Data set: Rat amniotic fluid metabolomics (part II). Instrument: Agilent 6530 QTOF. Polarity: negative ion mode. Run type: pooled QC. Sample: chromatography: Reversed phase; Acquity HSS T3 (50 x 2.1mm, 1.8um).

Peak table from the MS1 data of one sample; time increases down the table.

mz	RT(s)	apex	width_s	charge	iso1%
207.931	881	1.8e3	12	-	-
291.123	882	2.7e3	6	1	19
413.200	883	1.0e3	9	-	-
257.819	883	1.4e3	124	-	-
238.931	884	1.2e3	28	-	-
239.902	888	1.1e3	17	-	-
134.866	888	2.1e3	8	-	-
178.972	889	1.6e3	24	-	-
378.918	892	1.4e3	150	-	-
265.851	893	1.4e3	29	-	-
300.903	893	1.1e3	54	-	-
221.844	893	1.0e3	7	-	-
215.129	897	1.7e3	5	-	-
372.901	900	1.4e3	204	-	-
146.935	900	1.2e3	6	-	-
219.846	900	1.4e3	57	-	-
215.870	903	1.4e3	6	-	-
235.924	903	1.2e3	12	-	-
221.843	903	9.7e2	20	-	-
230.955	903	1.2e3	18	-	-
345.170	904	4.9e3	5	1	27
413.162	905	9.5e2	5	-	-
207.932	905	1.7e3	27	-	-
217.866	905	1.0e3	25	-	-
215.868	906	1.3e3	6	-	-
289.106	907	2.6e3	5	1	15
357.092	907	1.0e3	5	-	-
187.134	907	1.3e3	10	-	-
146.938	908	1.2e3	10	-	-
351.075	908	1.0e3	6	-	-
175.959	911	1.2e3	92	-	-
225.064	911	1.0e3	28	-	-
253.143	912	1.2e3	13	-	-
178.973	913	1.5e3	50	-	-
215.870	915	1.2e3	8	-	-
235.924	916	1.3e3	32	-	-
199.133	918	2.0e3	8	-	-
378.921	919	1.2e3	5	-	-
239.904	919	1.1e3	36	-	-
267.848	920	1.0e3	36	-	-
221.946	921	2.8e3	59	1	12
134.867	921	2.1e3	31	-	-
207.102	921	1.3e3	10	-	-
345.135	921	1.2e3	6	-	-
323.150	922	2.1e3	5	-	-
345.130	922	1.4e3	6	-	-
278.145	922	1.2e3	4	-	-
252.096	922	1.1e3	11	-	-
329.140	923	1.3e3	5	-	-
251.093	923	3.9e3	10	-	-
173.926	924	9.5e2	21	-	-
293.139	927	3.5e3	4	1	19
221.843	927	1.1e3	13	-	-
193.087	928	1.2e3	4	-	-
512.268	928	1.5e3	12	1	36
134.869	928	1.5e3	4	-	-
173.118	928	9.3e2	9	-	-
129.127	929	9.6e2	17	-	-
313.119	929	3.7e3	5	-	-
146.937	930	1.2e3	27	-	-
230.955	931	1.1e3	25	-	-
238.931	931	1.0e3	76	-	-
251.097	933	1.1e3	7	-	-
249.113	933	2.1e3	6	-	-
219.847	935	1.8e3	33	-	-
207.932	935	1.5e3	21	-	-
363.182	935	1.0e3	6	-	-
267.848	936	1.0e3	10	-	-
368.892	937	9.8e2	12	-	-
239.903	939	1.0e3	37	-	-
134.866	940	1.9e3	15	-	-
215.869	940	1.6e3	38	-	-
300.902	941	1.1e3	46	-	-
152.979	942	1.3e3	74	-	-
255.821	943	1.2e3	3	-	-
173.927	943	9.8e2	14	-	-
134.869	944	2.1e3	4	-	-
225.064	944	9.7e2	9	-	-
175.959	945	1.4e3	82	-	-
152.980	945	1.1e3	7	-	-
279.866	945	9.9e2	33	-	-
101.937	948	9.5e2	16	-	-
391.072	948	1.9e3	5	1	27
257.819	948	1.3e3	33	-	-
459.060	948	1.2e3	5	-	-
248.963	949	1.8e3	6	-	-
255.822	949	1.5e3	183	-	-
365.077	949	1.0e3	5	-	-
397.088	949	1.5e3	5	-	-
170.870	949	1.0e3	33	-	-
217.866	951	1.1e3	58	-	-
233.864	951	9.7e2	9	-	-
219.847	952	1.5e3	18	-	-
134.865	952	1.8e3	10	-	-
310.163	952	1.7e3	4	-	-
278.152	952	1.0e3	4	-	-
134.869	953	2.1e3	9	-	-
293.141	953	1.3e3	5	-	-
134.891	953	1.1e3	10	-	-
331.155	954	3.9e3	5	1	24
178.972	954	1.5e3	13	-	-
146.937	954	1.2e3	17	-	-
512.269	954	3.6e3	13	1	34
253.146	958	1.0e3	9	-	-
223.134	960	9.4e2	7	-	-
146.936	960	1.3e3	30	-	-
219.849	961	1.3e3	6	-	-
239.902	961	1.3e3	18	-	-
178.968	961	1.2e3	3	-	-
300.905	962	1.1e3	12	-	-
178.973	964	1.5e3	7	-	-
211.918	964	1.1e3	7	-	-
205.840	964	1.6e3	119	-	-
221.843	964	1.4e3	33	-	-
238.078	965	1.0e3	25	-	-
134.891	967	1.2e3	11	-	-
219.845	968	1.3e3	6	-	-
219.848	969	1.6e3	9	-	-
173.926	969	1.3e3	34	-	-
134.866	970	2.3e3	27	-	-
316.946	970	1.1e3	29	-	-
304.213	970	2.7e3	6	1	24
273.187	970	1.3e3	4	-	-
267.848	971	1.3e3	42	-	-
290.197	971	9.4e2	6	-	-
154.980	971	9.4e2	4	-	-
323.118	973	1.8e3	18	-	-
178.972	973	1.5e3	56	-	-
440.888	973	9.8e2	111	-	-
230.955	973	1.3e3	64	-	-
267.159	975	1.5e3	9	-	-
134.891	976	1.1e3	10	-	-
225.065	977	1.3e3	8	-	-
239.904	979	9.9e2	22	-	-
372.901	979	1.4e3	37	-	-
956.976	979	9.4e2	19	-	-
267.117	982	3.4e3	4	-	-
129.936	983	1.2e3	78	-	-
221.843	985	1.3e3	46	-	-
219.847	986	1.5e3	28	-	-
211.918	988	1.0e3	29	-	-
300.903	988	1.2e3	40	-	-
225.064	988	1.0e3	5	-	-
215.869	989	1.5e3	49	-	-
180.973	989	3.7e3	763	-	-
279.866	990	1.1e3	37	-	-
257.821	990	1.1e3	5	-	-
255.823	991	1.5e3	19	-	-
233.863	991	1.1e3	38	-	-
129.974	991	9.6e2	80	-	-
207.935	992	1.2e3	6	-	-
134.869	993	1.9e3	7	-	-
170.943	994	9.4e2	35	-	-
235.923	995	1.1e3	5	-	-
229.146	995	1.2e3	6	-	-
238.078	999	9.5e2	23	-	-
239.903	1001	1.1e3	39	-	-
131.945	1001	1.1e3	48	-	-
279.864	1001	1.0e3	3	-	-
217.865	1002	1.3e3	27	-	-
255.824	1003	1.4e3	6	-	-
201.891	1003	9.4e2	13	-	-
238.078	1004	1.1e3	13	-	-
238.930	1005	9.4e2	23	-	-
146.936	1006	1.4e3	24	-	-
134.891	1008	1.5e3	27	-	-
134.865	1008	2.1e3	139	-	-
207.932	1009	1.6e3	85	-	-
217.865	1010	1.2e3	44	-	-
281.863	1011	1.0e3	21	-	-
447.215	1011	1.1e3	4	-	-
279.868	1012	1.1e3	13	-	-
238.932	1014	1.1e3	18	-	-
279.864	1014	1.1e3	7	-	-
267.850	1014	1.1e3	7	-	-
175.959	1015	1.1e3	44	-	-
134.890	1016	1.5e3	5	-	-
239.128	1018	3.2e3	4	1	17
201.149	1019	1.2e3	35	-	-
146.935	1022	1.2e3	10	-	-
225.066	1023	1.1e3	21	-	-
295.109	1025	2.0e3	5	-	-
215.165	1025	1.3e3	5	-	-
232.913	1027	1.6e3	5	-	-
235.925	1027	1.3e3	112	-	-
267.848	1028	1.3e3	14	-	-
117.929	1030	1.3e3	45	-	-
347.186	1032	1.6e3	5	-	-
173.926	1032	1.3e3	59	-	-
528.295	1032	1.1e3	6	1	35
178.971	1033	1.3e3	16	-	-
255.079	1033	2.8e3	4	-	-
207.931	1034	1.3e3	26	-	-
215.869	1035	1.9e3	57	-	-
281.863	1036	9.7e2	23	-	-
178.968	1036	1.2e3	5	-	-
377.158	1039	1.8e3	6	-	-
420.250	1041	2.1e3	5	1	27
410.222	1041	9.8e2	5	-	-
178.969	1041	1.3e3	10	-	-
